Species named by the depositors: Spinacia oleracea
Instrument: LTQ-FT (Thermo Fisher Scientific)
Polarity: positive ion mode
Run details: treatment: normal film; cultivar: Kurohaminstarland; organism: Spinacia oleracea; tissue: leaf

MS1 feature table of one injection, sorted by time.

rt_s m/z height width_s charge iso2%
2178 515.323 7.0e4 10 1 -
2178 338.687 4.2e4 10 2 -
2178 1285.653 3.2e4 10 1 48
2180 809.397 2.3e5 26 - -
2182 380.033 6.9e4 1722 - -
2185 823.377 9.9e4 28 1 15
2185 826.425 3.9e4 34 1 17
2189 1232.361 8.8e4 13 3 -
2197 762.213 4.8e4 12 1 89
2210 379.039 3.7e4 1659 - -
2212 487.291 8.5e4 9 1 -
2212 469.280 7.4e4 9 1 -
2212 504.318 4.5e4 9 - -
2217 694.402 3.8e5 13 1 7
2217 515.322 2.0e5 11 1 3
2217 677.356 6.1e4 13 1 -
2217 1370.773 5.6e4 9 1 29
2217 353.269 5.1e4 11 1 -
2217 338.687 4.2e4 11 2 -
2217 736.412 3.8e4 9 - -
2217 691.086 3.4e4 15 - -
2219 677.375 1.5e6 13 1 7
2219 1353.747 1.6e5 9 1 36
2219 659.365 1.0e5 9 1 -
2219 1285.653 4.9e4 13 1 30
2219 126.543 4.3e4 5 - -
2219 691.077 3.9e4 24 - -
2219 614.294 3.5e4 18 - -
2221 253.086 2.0e6 11 1 1
2221 505.165 1.8e5 9 1 6
2221 929.456 8.5e4 9 1 15
2221 126.543 5.1e4 9 - -
2221 614.312 3.7e4 13 - -
2221 691.098 3.7e4 12 - -
2221 552.881 3.2e4 17 - -
2224 126.543 5.0e4 7 - -
2237 540.613 7.7e4 255 1 -
2245 476.278 8.8e4 9 1 -
2245 599.411 3.3e4 14 1 -
2246 487.291 7.4e4 11 1 -
2246 504.318 3.6e4 11 1 -
2254 376.038 2.4e5 1942 - -
2254 378.036 2.2e5 1942 - -
2268 807.382 7.3e4 22 1 9
2281 476.278 5.5e5 10 1 2
2286 235.181 1.5e5 57 - -
2304 679.392 5.9e4 9 1 -
2341 518.325 1.2e5 13 1 6
2343 235.181 1.2e5 9 1 -
2350 679.391 6.8e4 11 1 8
2381 540.948 6.0e4 256 - -
2384 235.181 1.4e5 13 1 -
2386 518.325 4.7e5 11 1 4
2387 235.181 1.5e5 51 - -
2387 1102.823 5.7e4 13 1 -
2389 478.294 2.1e5 10 1 -
2389 1102.571 4.6e4 13 2 -
2397 599.411 1.1e5 11 1 8
2401 655.391 1.9e5 9 1 5
2401 672.418 6.1e4 9 1 -
2423 793.403 3.8e4 26 1 13
2426 235.181 1.3e5 7 - -
2430 955.582 4.1e4 8 1 -
2431 478.293 7.1e5 12 1 2
2444 497.312 1.3e5 11 1 -
2444 515.322 1.3e5 11 1 6
2444 532.349 9.4e4 11 1 -
2457 655.391 1.3e5 11 1 6
2457 672.418 4.8e4 11 1 8
2460 235.181 1.4e5 11 1 -
2476 353.269 1.3e5 6 1 -
2476 257.660 3.8e4 8 2 -
2478 1118.727 6.9e4 277 1 26
2480 515.322 1.3e6 12 1 3
2480 1029.639 5.4e5 10 1 19
2480 532.349 3.0e5 16 1 3
2480 1046.667 1.6e5 12 1 23
2480 497.312 1.2e5 12 1 -
2480 1101.700 1.0e5 1672 - -
2480 1123.600 7.6e4 14 1 22
2480 1011.629 6.2e4 10 1 21
2480 677.376 5.3e4 10 1 -
2480 574.360 4.0e4 12 1 -
2497 817.515 3.2e4 276 - -
2506 583.415 6.0e5 10 1 8
2509 454.294 6.6e4 12 1 -
2513 681.407 8.0e4 11 1 7
2513 698.434 4.0e4 13 1 -
2524 235.181 1.4e5 57 - -
2530 520.341 1.4e5 15 1 4
2545 540.948 6.4e4 432 - -
2565 227.146 3.5e4 11 2 -
2567 454.293 1.3e6 13 1 1
2567 235.181 1.2e5 11 - -
2567 907.581 9.8e4 11 1 15
2567 227.146 4.2e4 13 - -
2590 520.340 4.4e5 14 1 3
2618 235.181 1.2e5 15 - -
2625 744.491 6.4e4 428 - -
2635 786.603 2.0e5 547 1 -
2636 480.309 1.2e5 19 1 -
2672 235.181 1.2e5 13 1 -
2688 743.488 1.4e5 422 - -
2715 736.493 3.6e4 71 1 -
2725 235.181 1.3e5 12 - -
2828 760.514 3.2e4 350 - -
2830 235.181 1.4e5 134 1 -
2946 496.341 6.6e4 66 1 -
2992 235.181 1.2e5 56 - -
3008 338.342 4.3e4 14 - -
3019 338.342 5.9e4 11 1 -
3031 1139.657 9.9e4 378 1 26
3066 619.438 3.5e4 12 1 -
3100 235.181 1.4e5 8 - -
3107 235.181 1.5e5 31 1 -
3130 235.181 1.2e5 12 - -
3142 490.426 3.9e4 37 1 -
3157 607.257 3.7e4 13 1 -
3165 1123.680 3.5e5 304 1 24
3165 235.181 1.5e5 51 1 -
3201 599.411 4.8e5 14 1 8
3201 617.421 9.6e4 16 1 10
3216 601.427 3.3e4 15 1 10
3279 926.587 5.9e4 33 1 -
3281 1132.743 3.8e4 35 1 -
3283 585.453 3.9e4 29 1 8
3302 235.181 6.5e4 18 - -
3303 540.613 5.1e5 9 3 -
3303 405.207 6.4e4 16 - -
3303 818.414 6.2e4 9 2 -
3303 377.042 3.3e4 23 - -
3305 810.416 1.4e6 16 2 -
3305 609.282 1.3e6 19 1 6
3305 308.001 2.6e5 10 1 97
3305 1101.701 2.4e5 12 1 26
3305 235.181 2.0e5 42 1 -
3305 350.118 7.9e4 8 1 -
3305 311.995 6.5e4 10 1 -
3305 1360.766 4.6e4 12 2 -
3305 405.458 4.4e4 18 - -
3305 614.278 3.9e4 8 - -
3305 691.061 3.6e4 8 - -
3305 552.855 3.4e4 14 - -
3305 304.640 3.4e4 19 - -
